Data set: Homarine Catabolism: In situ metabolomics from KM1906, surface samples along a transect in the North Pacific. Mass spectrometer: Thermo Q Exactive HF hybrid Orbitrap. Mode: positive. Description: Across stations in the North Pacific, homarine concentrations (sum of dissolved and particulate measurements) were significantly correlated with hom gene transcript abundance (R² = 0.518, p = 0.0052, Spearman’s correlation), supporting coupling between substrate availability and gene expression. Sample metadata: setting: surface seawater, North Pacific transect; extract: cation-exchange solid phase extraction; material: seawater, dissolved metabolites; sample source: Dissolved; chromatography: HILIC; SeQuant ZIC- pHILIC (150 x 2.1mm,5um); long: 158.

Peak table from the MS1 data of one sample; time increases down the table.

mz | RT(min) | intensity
265.960 | 11.77 | 2.1e4
480.862 | 11.77 | 1.8e4
115.050 | 11.77 | 1.7e4
260.977 | 11.77 | 1.7e4
360.323 | 11.77 | 1.7e4
210.097 | 11.78 | 4.9e4
556.842 | 11.78 | 3.3e4
259.943 | 11.78 | 2.9e4
366.109 | 11.78 | 2.2e4
128.107 | 11.78 | 1.8e4
246.099 | 11.78 | 1.7e4
253.946 | 11.78 | 1.5e4
277.098 | 11.80 | 3.9e4
462.146 | 11.80 | 2.0e4
630.848 | 11.80 | 2.0e4
237.066 | 11.80 | 2.0e4
378.905 | 11.80 | 1.9e4
356.279 | 11.80 | 1.7e4
360.180 | 11.80 | 1.6e4
195.005 | 11.82 | 4.0e4
232.079 | 11.82 | 2.2e4
99.056 | 11.83 | 8.1e4
196.039 | 11.83 | 5.4e4
154.017 | 11.83 | 5.2e4
159.996 | 11.83 | 5.0e4
227.454 | 11.83 | 1.7e4
315.950 | 11.85 | 4.7e4
180.062 | 11.85 | 3.0e4
225.967 | 11.85 | 2.5e4
193.971 | 11.85 | 2.1e4
329.279 | 11.85 | 1.6e4
166.144 | 11.85 | 1.6e4
328.978 | 11.86 | 2.6e4
350.959 | 11.86 | 1.9e4
101.079 | 11.86 | 1.8e4
326.019 | 11.88 | 2.3e4
554.868 | 11.88 | 1.7e4
179.028 | 11.88 | 1.6e4
213.160 | 11.88 | 1.6e4
183.975 | 11.89 | 2.2e4
360.150 | 11.91 | 2.2e4
165.067 | 11.91 | 1.5e4
77.039 | 11.92 | 3.0e4
353.266 | 11.92 | 1.6e4
313.983 | 11.92 | 1.5e4
118.061 | 11.96 | 9.0e4
149.064 | 11.96 | 2.3e4
107.061 | 11.96 | 1.8e4
214.006 | 12.00 | 3.6e4
354.939 | 12.00 | 2.2e4
192.024 | 12.02 | 7.7e4
84.045 | 12.02 | 6.7e4
401.887 | 12.02 | 5.1e4
452.880 | 12.02 | 1.7e4
115.087 | 12.02 | 1.7e4
547.915 | 12.02 | 1.7e4
253.999 | 12.02 | 1.6e4
288.289 | 12.02 | 1.5e4
294.972 | 12.03 | 7.4e4
102.055 | 12.03 | 3.0e4
456.883 | 12.03 | 2.3e4
380.858 | 12.03 | 1.8e4
188.128 | 12.03 | 1.8e4
179.010 | 12.03 | 1.6e4
249.185 | 12.05 | 1.6e4
280.900 | 12.07 | 3.5e4
316.954 | 12.08 | 3.2e4
300.977 | 12.08 | 2.9e4
138.055 | 12.08 | 1.7e4
227.450 | 12.08 | 1.6e4
304.899 | 12.10 | 2.3e4
420.332 | 12.10 | 1.8e4
298.909 | 12.10 | 1.6e4
261.952 | 12.11 | 2.2e4
319.929 | 12.11 | 2.1e4
96.958 | 12.13 | 5.9e4
198.085 | 12.13 | 3.8e4
159.076 | 12.13 | 3.1e4
212.164 | 12.13 | 1.8e4
204.930 | 12.13 | 1.8e4
140.107 | 12.13 | 1.6e4
174.112 | 12.13 | 1.6e4
147.080 | 12.13 | 1.6e4
202.921 | 12.14 | 7.6e4
176.103 | 12.14 | 5.1e4
278.995 | 12.14 | 3.2e4
357.880 | 12.14 | 2.9e4
162.053 | 12.14 | 2.1e4
230.084 | 12.14 | 1.9e4
460.854 | 12.14 | 1.6e4
301.884 | 12.14 | 1.6e4
321.913 | 12.14 | 1.5e4
574.852 | 12.16 | 2.4e4
240.918 | 12.18 | 7.3e4
375.887 | 12.18 | 2.9e4
199.990 | 12.18 | 1.9e4
313.983 | 12.18 | 1.8e4
274.910 | 12.18 | 1.8e4
253.946 | 12.18 | 1.7e4
143.011 | 12.18 | 1.5e4
